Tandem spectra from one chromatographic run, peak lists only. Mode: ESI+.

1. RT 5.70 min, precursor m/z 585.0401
mz=102.070 I=33; mz=117.094 I=6; mz=124.084 I=43; mz=131.072 I=6; mz=133.089 I=100; mz=134.093 I=6; mz=144.080 I=18; mz=146.098 I=21; mz=155.102 I=12; mz=166.092 I=14; mz=168.108 I=8; mz=175.102 I=6; mz=177.116 I=55; mz=180.105 I=10; mz=188.106 I=9; mz=221.142 I=15; mz=393.214 I=7; mz=481.276 I=7

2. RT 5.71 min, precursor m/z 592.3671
mz=102.069 I=43; mz=124.083 I=41; mz=131.074 I=6; mz=133.089 I=100; mz=134.092 I=7; mz=144.079 I=25; mz=146.097 I=37; mz=155.103 I=23; mz=166.094 I=19; mz=175.101 I=10; mz=177.116 I=65; mz=188.108 I=7; mz=221.143 I=13; mz=299.182 I=16; mz=300.193 I=17; mz=345.190 I=24; mz=425.277 I=6; mz=470.276 I=37

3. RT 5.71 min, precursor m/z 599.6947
mz=102.070 I=32; mz=124.083 I=24; mz=131.073 I=8; mz=133.089 I=100; mz=144.080 I=25; mz=146.097 I=28; mz=155.102 I=19; mz=166.093 I=14; mz=168.108 I=5; mz=175.100 I=7; mz=177.116 I=62; mz=178.119 I=6; mz=188.106 I=10; mz=221.142 I=15; mz=393.218 I=5; mz=437.246 I=6; mz=525.299 I=6; mz=569.332 I=6

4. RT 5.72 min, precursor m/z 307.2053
mz=108.082 I=4; mz=122.098 I=71; mz=123.102 I=9; mz=126.093 I=5; mz=136.113 I=6; mz=164.108 I=15; mz=182.120 I=100; mz=183.122 I=10; mz=247.182 I=15

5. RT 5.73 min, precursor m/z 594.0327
mz=102.069 I=49; mz=117.093 I=8; mz=124.081 I=31; mz=133.087 I=100; mz=144.077 I=8; mz=146.095 I=15; mz=155.100 I=11; mz=166.091 I=9; mz=177.113 I=42; mz=180.102 I=7; mz=289.120 I=11; mz=299.178 I=31; mz=300.186 I=47; mz=301.189 I=11; mz=345.183 I=36; mz=425.270 I=10; mz=470.269 I=53; mz=471.270 I=15

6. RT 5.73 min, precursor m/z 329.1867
mz=121.069 I=12; mz=122.097 I=9; mz=133.107 I=8; mz=140.005 I=5; mz=148.076 I=12; mz=154.127 I=5; mz=164.106 I=6; mz=180.106 I=6; mz=181.095 I=5; mz=182.116 I=10; mz=183.123 I=6; mz=204.134 I=6; mz=221.061 I=7; mz=235.925 I=5; mz=237.175 I=5; mz=238.080 I=7; mz=268.106 I=7; mz=329.187 I=100

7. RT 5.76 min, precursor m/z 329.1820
mz=100.117 I=12; mz=108.107 I=15; mz=137.081 I=13; mz=143.084 I=12; mz=151.104 I=12; mz=175.106 I=19; mz=189.956 I=12; mz=190.126 I=12; mz=199.132 I=13; mz=206.114 I=17; mz=211.157 I=13; mz=218.119 I=12; mz=232.111 I=15; mz=273.153 I=13; mz=314.100 I=12; mz=324.160 I=12; mz=325.199 I=12; mz=329.181 I=100

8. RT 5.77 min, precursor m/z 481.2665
mz=102.066 I=49; mz=131.081 I=48; mz=133.083 I=100; mz=161.093 I=57; mz=166.085 I=85; mz=171.110 I=54; mz=174.069 I=53; mz=177.106 I=57; mz=180.098 I=52; mz=185.127 I=48; mz=215.138 I=54; mz=223.140 I=50; mz=239.136 I=54; mz=283.163 I=48; mz=339.218 I=54; mz=367.217 I=71; mz=409.229 I=75; mz=463.257 I=80

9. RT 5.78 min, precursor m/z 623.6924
mz=102.065 I=47; mz=124.078 I=28; mz=133.082 I=100; mz=134.084 I=11; mz=144.073 I=22; mz=146.089 I=29; mz=155.094 I=21; mz=166.084 I=11; mz=168.100 I=13; mz=177.107 I=58; mz=180.097 I=21; mz=221.133 I=12; mz=311.095 I=19; mz=329.103 I=56; mz=330.109 I=10; mz=539.995 I=9; mz=621.270 I=17; mz=622.012 I=47

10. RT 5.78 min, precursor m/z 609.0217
mz=102.064 I=4; mz=124.074 I=7; mz=133.082 I=9; mz=146.091 I=4; mz=177.108 I=4; mz=180.097 I=100; mz=181.100 I=12; mz=182.076 I=4; mz=182.111 I=4; mz=303.162 I=48; mz=304.165 I=11; mz=317.143 I=3; mz=482.218 I=3

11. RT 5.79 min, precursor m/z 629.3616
mz=102.065 I=44; mz=124.077 I=41; mz=133.082 I=100; mz=144.071 I=27; mz=146.089 I=20; mz=155.094 I=19; mz=166.083 I=20; mz=177.107 I=55; mz=180.097 I=27; mz=188.096 I=14; mz=190.114 I=11; mz=221.130 I=18; mz=283.162 I=10; mz=327.121 I=17; mz=329.173 I=12; mz=377.160 I=12; mz=551.295 I=12; mz=613.330 I=11

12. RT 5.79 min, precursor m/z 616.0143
mz=102.064 I=8; mz=122.093 I=11; mz=124.078 I=13; mz=133.081 I=40; mz=164.099 I=8; mz=166.085 I=11; mz=177.106 I=23; mz=180.097 I=26; mz=182.112 I=100; mz=183.114 I=11; mz=247.172 I=29; mz=248.175 I=14; mz=265.090 I=10; mz=305.179 I=8; mz=307.193 I=73; mz=308.196 I=15; mz=329.105 I=9; mz=329.175 I=18

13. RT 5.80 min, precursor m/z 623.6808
mz=102.063 I=42; mz=124.075 I=25; mz=131.062 I=13; mz=133.079 I=75; mz=144.067 I=12; mz=146.084 I=13; mz=155.091 I=12; mz=177.102 I=30; mz=180.091 I=33; mz=221.130 I=10; mz=311.086 I=29; mz=329.095 I=56; mz=330.098 I=11; mz=377.152 I=13; mz=477.957 I=10; mz=539.979 I=14; mz=621.258 I=11; mz=621.998 I=100

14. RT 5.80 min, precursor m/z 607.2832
mz=124.070 I=7; mz=133.079 I=4; mz=177.104 I=3; mz=180.092 I=100; mz=181.096 I=13; mz=182.071 I=3; mz=303.155 I=52; mz=304.158 I=12; mz=317.133 I=4; mz=347.143 I=4

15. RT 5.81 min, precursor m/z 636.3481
mz=102.063 I=24; mz=124.074 I=22; mz=133.079 I=46; mz=144.069 I=7; mz=146.085 I=8; mz=155.092 I=9; mz=166.079 I=10; mz=175.088 I=4; mz=177.103 I=25; mz=180.095 I=13; mz=188.094 I=5; mz=210.102 I=4; mz=221.130 I=6; mz=265.154 I=3; mz=285.107 I=8; mz=329.167 I=100; mz=330.171 I=12; mz=331.169 I=3

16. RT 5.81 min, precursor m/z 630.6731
mz=102.062 I=17; mz=124.074 I=19; mz=133.079 I=100; mz=144.068 I=16; mz=166.078 I=22; mz=177.102 I=46; mz=180.093 I=33; mz=202.073 I=23; mz=299.123 I=16; mz=325.135 I=17; mz=327.113 I=21; mz=329.132 I=27; mz=337.099 I=24; mz=450.176 I=19; mz=462.168 I=13; mz=464.192 I=16; mz=502.236 I=14; mz=615.245 I=13

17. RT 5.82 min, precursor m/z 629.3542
mz=102.062 I=54; mz=133.078 I=96; mz=146.053 I=24; mz=146.088 I=29; mz=177.102 I=56; mz=180.093 I=100; mz=210.106 I=24; mz=221.128 I=34; mz=299.125 I=36; mz=303.159 I=46; mz=325.144 I=27; mz=327.118 I=36; mz=329.130 I=30; mz=335.140 I=25; mz=377.151 I=44; mz=420.210 I=25; mz=502.228 I=48; mz=615.231 I=24

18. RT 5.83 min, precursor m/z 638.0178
mz=102.062 I=62; mz=124.075 I=43; mz=131.063 I=24; mz=133.077 I=100; mz=134.083 I=17; mz=135.084 I=15; mz=144.070 I=18; mz=146.086 I=38; mz=155.090 I=38; mz=166.078 I=15; mz=168.093 I=31; mz=175.085 I=17; mz=177.102 I=73; mz=180.091 I=79; mz=329.164 I=96; mz=330.166 I=17; mz=331.156 I=15; mz=636.240 I=17

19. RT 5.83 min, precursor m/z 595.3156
mz=126.084 I=6; mz=136.070 I=6; mz=166.077 I=11; mz=168.094 I=7; mz=169.102 I=5; mz=180.091 I=23; mz=300.162 I=6; mz=303.153 I=6; mz=343.148 I=6; mz=344.150 I=13; mz=345.160 I=55; mz=346.164 I=17; mz=462.103 I=7; mz=470.239 I=100; mz=471.241 I=41; mz=472.240 I=13; mz=593.306 I=8; mz=595.316 I=67

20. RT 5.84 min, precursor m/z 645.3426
mz=102.062 I=22; mz=124.072 I=29; mz=133.077 I=100; mz=136.071 I=13; mz=144.067 I=19; mz=146.088 I=15; mz=166.080 I=17; mz=177.103 I=46; mz=180.090 I=29; mz=181.095 I=19; mz=188.091 I=29; mz=221.124 I=15; mz=266.180 I=13; mz=304.155 I=13; mz=329.156 I=17; mz=331.156 I=15; mz=350.166 I=16; mz=355.071 I=19

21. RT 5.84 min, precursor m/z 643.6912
mz=102.061 I=27; mz=124.073 I=31; mz=131.040 I=30; mz=133.078 I=98; mz=144.067 I=59; mz=146.085 I=43; mz=165.007 I=30; mz=166.077 I=42; mz=168.094 I=60; mz=177.102 I=68; mz=180.091 I=100; mz=188.092 I=32; mz=288.132 I=39; mz=303.151 I=34; mz=305.160 I=36; mz=306.142 I=27; mz=355.077 I=34; mz=500.193 I=27

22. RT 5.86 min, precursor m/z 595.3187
mz=102.063 I=7; mz=124.070 I=7; mz=133.079 I=15; mz=166.079 I=17; mz=168.094 I=12; mz=180.093 I=32; mz=193.047 I=6; mz=293.170 I=6; mz=299.157 I=6; mz=344.154 I=9; mz=345.163 I=69; mz=346.170 I=10; mz=468.148 I=7; mz=470.242 I=100; mz=471.247 I=36; mz=472.246 I=10; mz=593.299 I=13; mz=595.321 I=66

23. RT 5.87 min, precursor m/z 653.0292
mz=102.063 I=48; mz=111.063 I=42; mz=124.072 I=56; mz=133.078 I=84; mz=146.086 I=47; mz=166.081 I=29; mz=168.095 I=41; mz=177.101 I=64; mz=180.091 I=100; mz=181.095 I=35; mz=221.130 I=29; mz=266.133 I=28; mz=293.167 I=29; mz=305.170 I=54; mz=452.233 I=28; mz=530.160 I=33; mz=621.136 I=29; mz=651.267 I=29

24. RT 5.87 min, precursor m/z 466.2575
mz=107.079 I=26; mz=108.037 I=28; mz=110.062 I=22; mz=125.089 I=32; mz=130.059 I=25; mz=136.031 I=100; mz=152.045 I=23; mz=154.043 I=70; mz=159.108 I=29; mz=168.090 I=34; mz=171.097 I=27; mz=180.092 I=52; mz=181.096 I=32; mz=183.104 I=24; mz=201.152 I=25; mz=217.103 I=31; mz=306.115 I=22; mz=464.161 I=25

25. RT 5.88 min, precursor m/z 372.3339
mz=126.088 I=3; mz=135.116 I=2; mz=150.085 I=4; mz=159.110 I=3; mz=165.120 I=3; mz=180.093 I=6; mz=184.198 I=5; mz=199.139 I=2; mz=202.210 I=9; mz=214.084 I=2; mz=214.179 I=3; mz=216.188 I=18; mz=217.196 I=4; mz=225.138 I=3; mz=238.084 I=2; mz=297.152 I=2; mz=311.085 I=2; mz=372.335 I=100

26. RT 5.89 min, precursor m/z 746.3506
mz=150.085 I=19; mz=168.091 I=6; mz=180.096 I=34; mz=275.164 I=34; mz=293.176 I=6; mz=294.179 I=7; mz=301.145 I=9; mz=410.190 I=9; mz=426.197 I=6; mz=444.195 I=7; mz=454.184 I=40; mz=455.183 I=13; mz=594.322 I=8; mz=728.345 I=7; mz=729.343 I=8; mz=743.333 I=7; mz=744.334 I=12; mz=746.350 I=100

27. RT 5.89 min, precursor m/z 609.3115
mz=124.072 I=5; mz=133.078 I=5; mz=180.095 I=100; mz=181.097 I=17; mz=182.073 I=6; mz=303.158 I=47; mz=304.162 I=10; mz=305.170 I=4; mz=317.139 I=5; mz=330.091 I=4; mz=347.150 I=5; mz=359.185 I=5; mz=465.212 I=4; mz=484.255 I=12; mz=485.210 I=4; mz=486.226 I=4; mz=486.258 I=5; mz=607.289 I=4

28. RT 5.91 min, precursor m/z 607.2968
mz=124.072 I=10; mz=164.065 I=10; mz=180.096 I=100; mz=181.100 I=15; mz=182.076 I=8; mz=287.129 I=4; mz=303.160 I=53; mz=304.165 I=11; mz=315.126 I=5; mz=316.124 I=3; mz=482.216 I=15; mz=483.213 I=4

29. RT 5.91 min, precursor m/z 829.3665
mz=120.078 I=5; mz=146.054 I=3; mz=180.097 I=7; mz=199.110 I=3; mz=222.154 I=3; mz=250.147 I=100; mz=251.150 I=18; mz=293.120 I=8; mz=305.170 I=3; mz=310.181 I=11; mz=312.198 I=5; mz=338.173 I=18; mz=356.186 I=20; mz=474.192 I=9; mz=723.323 I=4; mz=723.335 I=4; mz=811.378 I=4; mz=829.373 I=26

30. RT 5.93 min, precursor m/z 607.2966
mz=124.072 I=6; mz=164.065 I=9; mz=180.097 I=100; mz=181.100 I=11; mz=182.075 I=12; mz=287.131 I=4; mz=303.162 I=44; mz=304.164 I=9; mz=315.125 I=3; mz=482.215 I=12; mz=483.218 I=3

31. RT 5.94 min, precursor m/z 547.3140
mz=137.056 I=5; mz=152.054 I=4; mz=177.105 I=6; mz=180.097 I=13; mz=256.092 I=4; mz=257.105 I=4; mz=298.155 I=4; mz=299.167 I=100; mz=300.172 I=69; mz=301.178 I=18; mz=303.157 I=3; mz=422.238 I=7; mz=423.240 I=21; mz=424.239 I=7; mz=425.249 I=5; mz=545.312 I=5; mz=545.333 I=4; mz=547.321 I=23

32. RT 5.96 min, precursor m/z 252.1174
mz=97.989 I=8; mz=99.078 I=6; mz=108.042 I=46; mz=110.057 I=9; mz=110.991 I=6; mz=115.957 I=7; mz=118.963 I=6; mz=136.036 I=100; mz=137.040 I=13; mz=144.101 I=6; mz=169.053 I=7; mz=172.083 I=6; mz=178.115 I=7; mz=206.115 I=7; mz=223.070 I=15; mz=234.109 I=64; mz=235.109 I=6; mz=252.115 I=11

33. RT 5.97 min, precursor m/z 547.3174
mz=116.069 I=6; mz=133.084 I=7; mz=158.083 I=6; mz=163.022 I=8; mz=168.096 I=8; mz=180.098 I=18; mz=299.169 I=100; mz=300.173 I=40; mz=301.178 I=14; mz=304.177 I=6; mz=331.182 I=6; mz=393.196 I=7; mz=422.236 I=8; mz=423.238 I=14; mz=424.248 I=15; mz=494.179 I=7; mz=545.337 I=15; mz=547.325 I=24

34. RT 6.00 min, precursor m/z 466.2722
mz=97.100 I=19; mz=107.082 I=20; mz=125.093 I=40; mz=133.099 I=16; mz=136.037 I=100; mz=137.040 I=27; mz=147.109 I=15; mz=154.046 I=83; mz=161.127 I=25; mz=171.098 I=30; mz=174.052 I=65; mz=180.097 I=27; mz=189.108 I=23; mz=190.113 I=15; mz=253.195 I=17; mz=277.211 I=17; mz=330.160 I=18; mz=464.294 I=16

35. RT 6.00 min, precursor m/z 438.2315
mz=120.077 I=4; mz=126.091 I=13; mz=130.063 I=100; mz=131.066 I=18; mz=153.122 I=5; mz=166.082 I=14; mz=180.097 I=7; mz=183.118 I=7; mz=207.105 I=4; mz=217.118 I=4; mz=229.149 I=4; mz=251.120 I=6; mz=291.164 I=20; mz=292.164 I=5; mz=305.112 I=4; mz=309.178 I=9; mz=401.116 I=4; mz=435.348 I=5

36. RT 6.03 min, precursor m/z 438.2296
mz=104.962 I=9; mz=110.071 I=16; mz=126.084 I=10; mz=130.062 I=100; mz=150.088 I=10; mz=166.083 I=11; mz=168.098 I=38; mz=169.101 I=10; mz=180.099 I=24; mz=190.081 I=10; mz=206.118 I=10; mz=215.099 I=9; mz=281.077 I=9; mz=291.166 I=25; mz=305.174 I=9; mz=309.176 I=11; mz=311.137 I=12; mz=315.124 I=34

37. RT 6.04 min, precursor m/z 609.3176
mz=124.073 I=9; mz=164.066 I=4; mz=180.098 I=100; mz=181.100 I=12; mz=182.077 I=10; mz=287.134 I=4; mz=303.164 I=38; mz=304.166 I=10; mz=317.142 I=3; mz=484.236 I=8

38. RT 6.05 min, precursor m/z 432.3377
mz=128.069 I=16; mz=144.042 I=62; mz=161.130 I=17; mz=162.124 I=18; mz=166.086 I=31; mz=168.096 I=33; mz=180.093 I=31; mz=216.090 I=15; mz=253.188 I=17; mz=263.107 I=20; mz=273.214 I=15; mz=291.108 I=20; mz=298.141 I=16; mz=309.114 I=24; mz=414.330 I=41; mz=415.326 I=31; mz=430.210 I=21; mz=432.338 I=100

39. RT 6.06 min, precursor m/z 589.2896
mz=108.081 I=4; mz=287.133 I=6; mz=297.116 I=19; mz=298.120 I=5; mz=299.132 I=46; mz=300.133 I=11; mz=346.176 I=5; mz=348.202 I=3; mz=404.186 I=4; mz=421.234 I=6; mz=462.194 I=7; mz=463.205 I=5; mz=464.209 I=71; mz=464.286 I=4; mz=465.212 I=31; mz=466.224 I=100; mz=467.226 I=32; mz=589.288 I=17

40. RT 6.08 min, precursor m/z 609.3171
mz=124.074 I=8; mz=148.068 I=3; mz=164.066 I=5; mz=180.098 I=100; mz=181.099 I=12; mz=182.075 I=4; mz=183.085 I=3; mz=287.132 I=4; mz=303.164 I=24; mz=304.169 I=11; mz=305.176 I=5; mz=317.147 I=5; mz=484.236 I=4

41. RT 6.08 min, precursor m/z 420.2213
mz=93.067 I=9; mz=105.070 I=9; mz=124.031 I=9; mz=136.071 I=11; mz=167.078 I=11; mz=169.098 I=13; mz=180.097 I=9; mz=185.125 I=11; mz=203.124 I=10; mz=235.115 I=10; mz=239.172 I=12; mz=249.128 I=10; mz=294.128 I=23; mz=295.138 I=100; mz=296.141 I=25; mz=297.123 I=9; mz=384.051 I=17; mz=385.050 I=8

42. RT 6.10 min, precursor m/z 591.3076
mz=180.098 I=17; mz=255.140 I=4; mz=297.115 I=10; mz=299.133 I=35; mz=300.142 I=8; mz=343.159 I=5; mz=345.171 I=9; mz=346.184 I=4; mz=406.206 I=6; mz=448.208 I=5; mz=464.207 I=21; mz=465.216 I=10; mz=466.224 I=100; mz=467.228 I=28; mz=468.236 I=10; mz=470.256 I=10; mz=589.293 I=8; mz=591.307 I=27

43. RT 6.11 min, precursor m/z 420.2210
mz=126.089 I=17; mz=133.066 I=10; mz=166.082 I=16; mz=168.103 I=10; mz=174.087 I=15; mz=179.085 I=10; mz=180.093 I=16; mz=222.098 I=10; mz=241.191 I=11; mz=285.159 I=10; mz=287.194 I=11; mz=294.132 I=11; mz=295.138 I=100; mz=296.142 I=31; mz=385.037 I=11; mz=403.051 I=10; mz=418.198 I=11; mz=420.219 I=15

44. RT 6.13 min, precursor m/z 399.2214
mz=107.047 I=46; mz=108.080 I=30; mz=150.090 I=14; mz=168.099 I=100; mz=169.101 I=13; mz=175.119 I=10; mz=180.096 I=15; mz=200.121 I=9; mz=217.117 I=12; mz=218.082 I=11; mz=222.103 I=9; mz=234.107 I=9; mz=252.121 I=14; mz=259.132 I=9; mz=268.074 I=9; mz=274.137 I=24; mz=293.177 I=24; mz=397.337 I=13

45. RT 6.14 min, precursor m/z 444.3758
mz=136.072 I=9; mz=141.055 I=7; mz=154.044 I=8; mz=161.131 I=11; mz=164.093 I=10; mz=166.086 I=8; mz=173.093 I=8; mz=180.098 I=16; mz=249.166 I=8; mz=259.161 I=10; mz=295.220 I=7; mz=297.118 I=7; mz=365.106 I=8; mz=400.272 I=8; mz=408.208 I=10; mz=426.249 I=9; mz=442.236 I=8; mz=444.376 I=100

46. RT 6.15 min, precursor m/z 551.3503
mz=126.090 I=3; mz=168.098 I=4; mz=180.100 I=12; mz=299.170 I=17; mz=300.178 I=32; mz=301.186 I=63; mz=302.189 I=14; mz=424.248 I=3; mz=425.258 I=6; mz=426.268 I=100; mz=427.273 I=23; mz=428.275 I=4; mz=549.337 I=10; mz=551.349 I=52

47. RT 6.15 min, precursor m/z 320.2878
mz=91.054 I=11; mz=105.072 I=8; mz=134.096 I=9; mz=136.043 I=6; mz=147.109 I=11; mz=158.079 I=6; mz=186.084 I=9; mz=189.182 I=7; mz=196.034 I=6; mz=210.230 I=7; mz=228.228 I=70; mz=229.229 I=29; mz=230.099 I=6; mz=234.100 I=6; mz=236.105 I=6; mz=244.150 I=6; mz=255.202 I=6; mz=320.290 I=100

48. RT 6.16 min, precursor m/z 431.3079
mz=139.083 I=25; mz=144.042 I=30; mz=145.098 I=27; mz=161.127 I=44; mz=163.109 I=31; mz=166.085 I=29; mz=168.100 I=33; mz=171.113 I=33; mz=180.099 I=90; mz=243.083 I=66; mz=244.092 I=24; mz=253.190 I=27; mz=275.098 I=26; mz=288.117 I=100; mz=289.124 I=47; mz=289.214 I=34; mz=309.117 I=25; mz=413.291 I=28

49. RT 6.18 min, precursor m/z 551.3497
mz=126.087 I=7; mz=161.096 I=7; mz=166.084 I=9; mz=167.092 I=7; mz=180.100 I=25; mz=194.116 I=7; mz=241.157 I=7; mz=299.169 I=28; mz=300.178 I=100; mz=301.183 I=54; mz=302.186 I=14; mz=424.254 I=12; mz=425.261 I=18; mz=426.270 I=79; mz=427.266 I=13; mz=428.279 I=7; mz=549.340 I=57; mz=551.355 I=49

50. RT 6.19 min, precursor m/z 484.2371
mz=108.079 I=32; mz=130.066 I=15; mz=145.098 I=16; mz=147.043 I=19; mz=150.089 I=21; mz=159.111 I=22; mz=160.070 I=35; mz=166.084 I=19; mz=168.096 I=27; mz=180.097 I=50; mz=196.058 I=24; mz=263.161 I=17; mz=287.168 I=50; mz=288.172 I=16; mz=293.182 I=24; mz=315.164 I=100; mz=316.169 I=18; mz=481.287 I=22

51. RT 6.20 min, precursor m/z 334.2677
mz=91.053 I=20; mz=109.101 I=4; mz=119.082 I=9; mz=136.043 I=4; mz=137.128 I=3; mz=147.076 I=6; mz=159.077 I=3; mz=161.131 I=5; mz=173.086 I=3; mz=177.050 I=8; mz=180.099 I=4; mz=210.132 I=3; mz=217.077 I=3; mz=224.194 I=3; mz=242.206 I=100; mz=243.210 I=15; mz=244.100 I=4; mz=334.265 I=66

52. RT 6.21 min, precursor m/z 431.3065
mz=119.080 I=37; mz=145.097 I=28; mz=159.114 I=27; mz=161.129 I=83; mz=163.108 I=62; mz=166.081 I=26; mz=171.102 I=29; mz=180.096 I=100; mz=189.051 I=28; mz=216.104 I=29; mz=235.169 I=27; mz=253.189 I=40; mz=271.205 I=36; mz=289.212 I=51; mz=290.209 I=27; mz=413.299 I=56; mz=415.323 I=27; mz=429.270 I=27

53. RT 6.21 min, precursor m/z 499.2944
mz=145.094 I=29; mz=147.079 I=36; mz=159.114 I=47; mz=163.108 I=26; mz=169.108 I=32; mz=175.143 I=31; mz=180.096 I=100; mz=181.045 I=48; mz=185.126 I=29; mz=187.144 I=32; mz=195.108 I=27; mz=199.143 I=42; mz=249.141 I=29; mz=257.152 I=25; mz=310.159 I=26; mz=374.148 I=43; mz=435.285 I=27; mz=482.098 I=25

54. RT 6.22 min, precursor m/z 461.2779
mz=116.063 I=8; mz=124.072 I=17; mz=130.062 I=35; mz=131.087 I=8; mz=159.113 I=8; mz=166.082 I=18; mz=168.098 I=18; mz=180.098 I=22; mz=183.000 I=7; mz=204.060 I=24; mz=225.160 I=7; mz=253.132 I=12; mz=287.194 I=15; mz=295.139 I=100; mz=296.139 I=15; mz=335.191 I=9; mz=425.259 I=10; mz=440.247 I=9

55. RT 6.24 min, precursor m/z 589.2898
mz=108.078 I=8; mz=119.080 I=8; mz=126.086 I=8; mz=180.098 I=19; mz=297.119 I=50; mz=299.130 I=10; mz=303.154 I=8; mz=343.153 I=8; mz=360.198 I=8; mz=405.198 I=9; mz=420.218 I=9; mz=462.199 I=18; mz=463.200 I=22; mz=464.206 I=100; mz=465.208 I=32; mz=466.225 I=17; mz=587.272 I=12; mz=589.296 I=25

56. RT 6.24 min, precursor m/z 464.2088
mz=130.061 I=10; mz=149.133 I=5; mz=154.051 I=3; mz=166.082 I=20; mz=167.084 I=4; mz=167.139 I=6; mz=180.096 I=12; mz=185.149 I=9; mz=235.118 I=3; mz=253.127 I=4; mz=253.186 I=3; mz=295.138 I=100; mz=296.139 I=15

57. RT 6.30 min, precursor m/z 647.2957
mz=166.083 I=41; mz=180.097 I=40; mz=204.060 I=38; mz=285.117 I=35; mz=297.118 I=25; mz=325.111 I=47; mz=337.110 I=88; mz=339.125 I=52; mz=432.193 I=49; mz=450.195 I=100; mz=451.197 I=30; mz=462.193 I=44; mz=476.171 I=32; mz=490.188 I=42; mz=491.194 I=38; mz=492.196 I=37; mz=615.266 I=71; mz=616.271 I=31

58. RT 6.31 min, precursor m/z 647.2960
mz=166.084 I=45; mz=180.099 I=84; mz=204.064 I=24; mz=297.117 I=27; mz=325.108 I=33; mz=337.110 I=100; mz=339.127 I=32; mz=339.171 I=21; mz=450.191 I=44; mz=451.200 I=22; mz=462.196 I=21; mz=478.197 I=22; mz=490.188 I=33; mz=491.194 I=23; mz=492.196 I=52; mz=522.209 I=21; mz=523.239 I=24; mz=615.265 I=32

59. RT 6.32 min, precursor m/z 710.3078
mz=136.110 I=53; mz=166.079 I=17; mz=168.096 I=23; mz=180.097 I=100; mz=181.104 I=17; mz=212.068 I=26; mz=259.175 I=27; mz=260.181 I=17; mz=345.142 I=20; mz=404.207 I=41; mz=405.206 I=20; mz=418.140 I=35; mz=419.142 I=22; mz=431.165 I=17; mz=464.140 I=80; mz=465.146 I=19; mz=708.335 I=24; mz=708.377 I=21

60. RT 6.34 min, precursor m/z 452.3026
mz=107.077 I=10; mz=110.070 I=10; mz=118.063 I=12; mz=130.060 I=23; mz=137.055 I=14; mz=146.024 I=11; mz=147.113 I=11; mz=166.081 I=11; mz=169.105 I=12; mz=180.099 I=52; mz=181.099 I=12; mz=326.142 I=11; mz=388.289 I=12; mz=391.282 I=16; mz=406.299 I=100; mz=407.300 I=16; mz=408.316 I=23; mz=452.305 I=99

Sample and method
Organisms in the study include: Homo sapiens, Rattus norvegicus
MS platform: maXis
Preparation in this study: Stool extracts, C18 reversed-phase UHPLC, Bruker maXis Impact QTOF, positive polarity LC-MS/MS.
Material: stool
Method: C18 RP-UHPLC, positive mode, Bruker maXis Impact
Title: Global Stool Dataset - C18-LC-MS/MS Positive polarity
